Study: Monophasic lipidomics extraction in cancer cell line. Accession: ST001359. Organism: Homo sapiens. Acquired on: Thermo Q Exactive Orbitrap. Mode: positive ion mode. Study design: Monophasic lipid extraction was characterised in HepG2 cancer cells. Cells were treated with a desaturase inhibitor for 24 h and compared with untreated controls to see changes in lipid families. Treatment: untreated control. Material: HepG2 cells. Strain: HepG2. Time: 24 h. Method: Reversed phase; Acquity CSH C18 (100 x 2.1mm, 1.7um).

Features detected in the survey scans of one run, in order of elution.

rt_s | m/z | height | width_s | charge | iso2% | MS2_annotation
478 | 762.527 | 5.2e7 | 9 | 1 | - | PS 34:1, C40H76NO10P [M+H]+
478 | 834.600 | 4.0e7 | 7 | 1 | 19 |
479 | 766.561 | 2.7e7 | 5 | 1 | - | PG 34:1, C40H77O10P [M+NH4]+
480 | 700.573 | 2.4e7 | 5 | 1 | 12 | HexCer 34:1;O2, C40H77NO8 [M+H]+
480 | 577.519 | 1.4e7 | 5 | 1 | 8 | C37H69O4+
481 | 780.550 | 1.7e7 | 7 | 1 | - | C42H80NO8P [M+Na]+
481 | 629.550 | 8.7e6 | 9 | - | - |
482 | 758.569 | 3.2e9 | 7 | 1 | 13 |
482 | 812.543 | 2.0e8 | 6 | 1 | 13 |
482 | 906.606 | 3.3e7 | 9 | - | - | PI 38:3, C47H85O13P [M+NH4]+
482 | 889.579 | 6.5e6 | 9 | - | - |
483 | 690.507 | 2.4e8 | 5 | 1 | 10 |
484 | 838.558 | 4.8e7 | 6 | 1 | 15 |
484 | 820.585 | 8.2e6 | 5 | 1 | - |
485 | 770.569 | 1.6e8 | 5 | 1 | 13 |
485 | 892.590 | 3.5e7 | 5 | 1 | 14 | PI 37:3, C46H83O13P [M+NH4]+
485 | 615.535 | 1.1e7 | 4 | 1 | 11 |
485 | 875.562 | 7.6e6 | 4 | 1 | 16 | C46H84O13P+
486 | 784.584 | 1.4e9 | 9 | 1 | 14 |
486 | 740.523 | 5.7e8 | 5 | 1 | 12 | PE 36:4, C41H74NO8P [M+H]+
486 | 717.591 | 6.0e7 | 6 | 1 | 11 |
488 | 716.523 | 3.6e8 | 6 | 1 | 11 | C39H75NO8P+
489 | 720.554 | 5.0e8 | 5 | 1 | 11 | C39H79NO8P+
489 | 796.583 | 1.1e8 | 6 | 1 | 15 |
489 | 880.590 | 3.7e7 | 5 | 1 | 14 | PI 36:2, C45H83O13P [M+NH4]+
489 | 603.534 | 1.2e7 | 6 | 1 | 11 | C39H71O4+
489 | 778.537 | 1.0e7 | 6 | 1 | - | C44H77NO8P+
489 | 863.564 | 7.6e6 | 6 | 1 | 17 |
491 | 766.538 | 8.7e8 | 6 | 1 | 13 | PE 38:5, C43H76NO8P [M+H]+
491 | 834.600 | 5.4e7 | 7 | 1 | - |
491 | 625.519 | 6.1e6 | 6 | 1 | - | C39H70NaO4+
494 | 792.552 | 3.3e7 | 6 | 1 | - | C45H79NO8P+
494 | 788.544 | 2.3e7 | 10 | 1 | 14 | PS 36:2, C42H78NO10P [M+H]+
494 | 716.557 | 1.3e7 | 7 | 1 | - |
495 | 930.607 | 1.1e7 | 5 | 1 | - | PI 40:5, C49H85O13P [M+NH4]+
496 | 746.570 | 1.2e9 | 6 | 1 | 12 |
496 | 860.615 | 1.5e7 | 8 | 1 | 17 |
496 | 806.567 | 7.0e6 | 19 | 1 | - |
497 | 800.542 | 8.3e6 | 6 | 1 | 12 | PS 37:3, C43H78NO10P [M+H]+
497 | 719.607 | 7.9e6 | 6 | 1 | 12 | SM 35:0;O2, C40H83N2O6P [M+H]+
497 | 738.506 | 6.6e6 | 6 | 1 | - | C39H74NO8P [M+Na]+
499 | 906.606 | 5.3e7 | 11 | 1 | 15 | PI 38:3, C47H85O13P [M+NH4]+
499 | 1194.818 | 2.3e7 | 5 | 1 | 33 |
499 | 629.550 | 1.5e7 | 11 | 1 | 13 |
499 | 889.580 | 1.0e7 | 11 | 1 | 14 | C47H85O13P [M+H]+
500 | 728.523 | 3.9e7 | 5 | 1 | 12 |
500 | 778.538 | 1.4e7 | 5 | 1 | - | C44H77NO8P+
501 | 772.585 | 6.2e8 | 7 | 1 | 13 | C43H82NO8P [M+H]+
501 | 810.600 | 4.7e8 | 10 | 1 | 14 | C46H85NO8P+
501 | 742.539 | 3.4e8 | 7 | 1 | 12 | PE 36:3, C41H76NO8P [M+H]+
501 | 778.595 | 2.2e7 | 4 | 1 | 11 |
502 | 718.575 | 1.3e7 | 7 | 1 | 9 | C40H80NO7P [M+H]+
502 | 822.599 | 1.1e7 | 7 | 1 | 14 | C47H85NO8P+
502 | 764.520 | 1.0e7 | 7 | 1 | - | C41H76NNaO8P+
502 | 932.622 | 8.6e6 | 7 | 1 | 19 | PI 40:4, C49H87O13P [M+NH4]+
504 | 906.651 | 6.1e6 | 4 | 1 | 16 |
505 | 754.539 | 6.5e7 | 6 | 1 | 13 |
505 | 814.559 | 4.0e7 | 10 | 1 | 13 |
505 | 838.558 | 2.0e7 | 6 | 1 | - |
506 | 744.590 | 6.0e6 | 6 | 1 | - |
507 | 794.605 | 7.5e6 | 5 | 1 | - | C46H84NO7P [M+H]+
508 | 719.607 | 1.1e7 | 6 | 1 | 10 |
510 | 734.570 | 1.3e8 | 5 | 1 | 12 |
511 | 798.600 | 6.0e7 | 9 | 1 | 15 | C45H85NO8P+
511 | 911.561 | 1.5e7 | 7 | 1 | 16 | C47H85NaO13P+
511 | 818.568 | 8.7e6 | 6 | 1 | 17 | C45H82NNaO8P+
512 | 906.606 | 4.9e8 | 5 | 1 | 16 | PI 38:3, C47H85O13P [M+NH4]+
512 | 889.580 | 9.6e7 | 5 | 1 | 15 |
512 | 704.523 | 2.1e7 | 6 | 1 | - |
512 | 932.622 | 8.2e6 | 7 | 1 | - | PI 40:4, C49H87O13P [M+NH4]+
513 | 784.585 | 2.2e9 | 6 | 1 | 14 |
513 | 834.600 | 1.7e8 | 5 | 1 | 22 |
513 | 629.551 | 1.4e8 | 5 | 1 | 11 |
513 | 792.552 | 2.9e7 | 7 | 1 | - | PE 40:6, C45H78NO8P [M+H]+
513 | 860.615 | 2.5e7 | 6 | 1 | - |
513 | 806.567 | 1.1e7 | 5 | 1 | 14 |
516 | 731.607 | 4.5e8 | 5 | 1 | 12 | C41H84N2O6P+
516 | 768.554 | 1.2e8 | 8 | 1 | 13 |
516 | 754.538 | 2.2e7 | 5 | 1 | - |
516 | 837.618 | 1.5e7 | 12 | 1 | 8 |
516 | 894.606 | 7.6e6 | 5 | 1 | - | PI 37:2, C46H85O13P [M+NH4]+
517 | 810.600 | 5.9e8 | 7 | 1 | 14 | C46H85NO8P+
517 | 730.540 | 3.2e7 | 7 | 1 | - | C40H77NO8P+
518 | 734.570 | 3.4e9 | 5 | 1 | 12 |
518 | 756.550 | 1.9e7 | 5 | 1 | - |
518 | 780.551 | 9.0e6 | 7 | 1 | - |
519 | 890.654 | 7.8e6 | 6 | 1 | - | C48H91NO13 [M+H]+
520 | 782.565 | 1.9e7 | 10 | 1 | - |
521 | 882.607 | 1.2e7 | 6 | 1 | 18 | PI 36:1, C45H85O13P [M+NH4]+
521 | 862.633 | 7.8e6 | 6 | 1 | 18 | C50H88NO8P [M+H]+
522 | 760.035 | 8.2e6 | 6 | - | - |
523 | 760.585 | 7.1e9 | 8 | 1 | 12 |
523 | 814.558 | 4.5e7 | 8 | 1 | 15 |
525 | 760.473 | 8.2e6 | 6 | 1 | - |
525 | 920.623 | 7.1e6 | 5 | 1 | - | PI 39:3, C48H87O13P [M+NH4]+
526 | 757.624 | 1.7e7 | 6 | 1 | 15 |
527 | 786.541 | 2.1e7 | 8 | 1 | - |
528 | 792.552 | 2.3e8 | 6 | 1 | 14 | PE 40:6, C45H78NO8P [M+H]+
528 | 810.599 | 9.2e7 | 6 | 1 | - | C46H85NO8P+
529 | 786.600 | 3.6e9 | 8 | 1 | 14 | C44H85NO8P+
529 | 742.539 | 3.1e8 | 6 | 1 | 12 | PE 36:3, C41H76NO8P [M+H]+
529 | 818.569 | 1.6e7 | 5 | 1 | 18 | C47H81NO8P+
530 | 836.615 | 4.6e7 | 6 | 1 | 14 |
530 | 808.581 | 1.5e7 | 8 | 1 | - |
531 | 538.520 | 4.2e7 | 5 | 1 | 6 | Cer 34:1;O2, C34H67NO3 [M+H]+
531 | 520.509 | 2.3e7 | 5 | 1 | 8 | Cer 34:1;O2, C34H67NO3 [M+H-H2O]+
531 | 908.621 | 1.8e7 | 7 | 1 | 17 |
533 | 768.554 | 5.2e8 | 6 | 1 | 13 |
534 | 692.523 | 2.2e7 | 6 | 1 | 9 | PE 32:0, C37H74NO8P [M+H]+
534 | 790.560 | 2.0e7 | 10 | 1 | - |
535 | 748.586 | 4.1e8 | 6 | 1 | 11 | C41H82NO8P [M+H]+
535 | 745.623 | 1.6e7 | 5 | 1 | 12 | C42H85N2O6P [M+H]+
537 | 812.615 | 4.5e8 | 9 | 1 | 15 |
537 | 756.555 | 7.5e6 | 9 | 1 | - | C42H79NO8P+
538 | 733.623 | 1.1e8 | 5 | 1 | 12 | C41H85N2O6P [M+H]+
538 | 740.521 | 9.6e6 | 6 | 1 | - | C39H76NO8P [M+Na]+
540 | 718.539 | 3.5e8 | 6 | 1 | 11 | PE 34:1, C39H76NO8P [M+H]+
540 | 728.604 | 8.0e6 | 5 | 1 | 13 | HexCer 36:1;O2, C42H81NO8 [M+H]+
541 | 774.601 | 2.7e8 | 18 | 1 | 13 |
541 | 809.652 | 6.5e6 | 9 | 1 | 16 |
542 | 798.600 | 4.8e7 | 5 | 1 | - | C45H85NO8P+
542 | 908.622 | 3.7e7 | 4 | 1 | 18 | PI 38:2, C47H87O13P [M+NH4]+
542 | 631.566 | 9.9e6 | 6 | 1 | 13 |
542 | 891.595 | 7.8e6 | 5 | 1 | 19 |
543 | 768.554 | 7.8e8 | 5 | 1 | 13 |
543 | 824.615 | 1.7e7 | 7 | 1 | 16 | C47H86NO8P [M+H]+
543 | 627.535 | 6.0e6 | 5 | 1 | 12 |
544 | 744.555 | 3.9e8 | 7 | 1 | 12 |
544 | 790.531 | 8.6e6 | 6 | 1 | 16 |
545 | 794.568 | 6.7e7 | 5 | 1 | 15 | PE 40:5, C45H80NO8P [M+H]+
545 | 718.575 | 2.1e7 | 5 | 1 | - |
545 | 663.454 | 1.7e7 | 6 | 1 | 12 |
545 | 771.637 | 1.3e7 | 5 | 1 | 15 |
545 | 680.481 | 1.1e7 | 6 | 1 | 11 |
546 | 748.586 | 9.5e7 | 5 | 1 | 11 | C41H82NO8P [M+H]+
546 | 745.622 | 6.2e7 | 5 | 1 | 12 |
546 | 750.559 | 2.3e7 | 6 | 1 | 16 |
546 | 764.575 | 1.3e7 | 6 | 1 | 16 |
546 | 862.632 | 7.4e6 | 7 | 1 | - |
547 | 766.536 | 9.1e6 | 18 | 1 | - |
549 | 744.589 | 2.4e7 | 6 | 1 | - |
549 | 836.615 | 1.4e7 | 6 | 1 | - |
549 | 796.621 | 6.1e6 | 6 | 1 | - |
550 | 934.638 | 8.4e6 | 5 | 1 | 18 | PI 40:3, C49H89O13P [M+NH4]+
551 | 838.631 | 3.5e7 | 10 | 1 | 15 |
551 | 540.535 | 3.3e7 | 5 | 1 | 8 |
552 | 770.570 | 3.3e7 | 8 | 1 | 15 | C43H81NO8P+
552 | 720.591 | 1.1e7 | 6 | 1 | 13 | PC O-32:0, C40H82NO7P [M+H]+
552 | 1068.686 | 9.1e6 | 5 | 1 | 25 |
552 | 797.654 | 7.4e6 | 6 | 1 | 14 | C46H90N2O6P+
552 | 770.606 | 6.1e6 | 12 | 1 | - |
553 | 800.616 | 1.4e8 | 7 | 1 | 14 | C45H87NO8P+
555 | 762.601 | 7.1e7 | 8 | 1 | 13 | C42H84NO8P [M+H]+
556 | 746.607 | 3.1e7 | 7 | 1 | 11 |
556 | 732.555 | 1.2e7 | 10 | 1 | - |
557 | 756.555 | 4.1e7 | 6 | 1 | 15 | PE 37:3, C42H78NO8P [M+H]+
558 | 782.570 | 6.4e6 | 8 | 1 | - |
561 | 658.542 | 7.7e6 | 6 | 1 | 12 | DG 38:6, C41H68O5 [M+NH4]+
564 | 794.570 | 1.4e7 | 4 | 1 | - | PE 40:5, C45H80NO8P [M+H]+
564 | 826.632 | 7.4e6 | 9 | 1 | 15 |
564 | 684.557 | 6.1e6 | 6 | 1 | 14 | DG 40:7, C43H70O5 [M+NH4]+
565 | 770.571 | 4.6e7 | 7 | 1 | 14 | C43H81NO8P+
567 | 812.617 | 2.9e8 | 5 | 1 | 15 |
567 | 732.555 | 1.4e7 | 7 | 1 | - |
568 | 838.631 | 5.3e7 | 5 | 1 | 16 |
568 | 758.571 | 7.5e6 | 9 | 1 | - |
572 | 785.653 | 1.4e8 | 5 | 1 | 14 |
572 | 762.602 | 4.2e8 | 5 | 1 | 13 | C42H84NO8P [M+H]+
572 | 784.583 | 8.8e6 | 5 | 1 | - |
573 | 759.639 | 2.5e8 | 6 | 1 | 13 | C43H88N2O6P+
574 | 918.687 | 9.1e6 | 6 | 1 | 18 | C50H95NO13 [M+H]+
577 | 908.574 | 9.0e6 | 7 | 1 | - |
577 | 788.617 | 1.2e9 | 9 | 1 | 14 | C44H87NO8P+
577 | 810.597 | 2.1e7 | 8 | 1 | - | C44H86NNaO8P+
578 | 549.488 | 6.4e6 | 6 | 1 | 11 | C35H65O4+
578 | 814.631 | 3.1e8 | 8 | 1 | 16 | C46H88NO8P [M+H]+
578 | 584.525 | 2.9e7 | 6 | 1 | 8 | DG 32:1, C35H66O5 [M+NH4]+
579 | 811.668 | 8.9e7 | 8 | 1 | 15 | C47H91N2O6P [M+H]+
581 | 785.654 | 9.3e7 | 6 | 1 | 14 | C45H90N2O6P+
582 | 770.571 | 4.3e8 | 5 | 1 | 13 | PE 38:3, C43H80NO8P [M+H]+
582 | 796.585 | 1.8e7 | 5 | 1 | 13 | PE 40:4, C45H82NO8P [M+H]+
582 | 575.504 | 8.1e6 | 6 | 1 | 10 |
583 | 610.541 | 5.0e7 | 5 | 1 | 9 |
583 | 792.551 | 2.0e7 | 6 | 1 | 13 |
583 | 615.496 | 7.0e6 | 13 | 1 | 8 |
586 | 840.647 | 2.0e7 | 13 | 1 | 16 |
588 | 566.552 | 4.9e7 | 5 | 1 | 8 | Cer 36:1;O2, C36H71NO3 [M+H]+
588 | 548.541 | 2.2e7 | 5 | 1 | 8 |
588 | 653.656 | 1.3e7 | 5 | 1 | 11 |
588 | 720.555 | 1.1e7 | 5 | 1 | 11 | PE 34:0, C39H78NO8P [M+H]+
589 | 776.617 | 1.7e7 | 9 | 1 | - |
592 | 787.669 | 4.1e7 | 5 | 1 | 14 |
592 | 802.632 | 2.6e7 | 7 | 1 | 16 | C45H89NO8P+
593 | 746.571 | 1.0e8 | 6 | 1 | 12 |
593 | 761.654 | 5.1e7 | 4 | 1 | 13 |
593 | 772.586 | 2.1e7 | 6 | 1 | 13 |
593 | 768.552 | 1.2e7 | 8 | 1 | - |
594 | 636.557 | 1.3e7 | 6 | 1 | 10 | DG 36:3, C39H70O5 [M+NH4]+
594 | 756.636 | 1.2e7 | 5 | 1 | 13 | HexCer 38:1;O2, C44H85NO8 [M+H]+
595 | 592.567 | 9.4e6 | 5 | 1 | 9 |
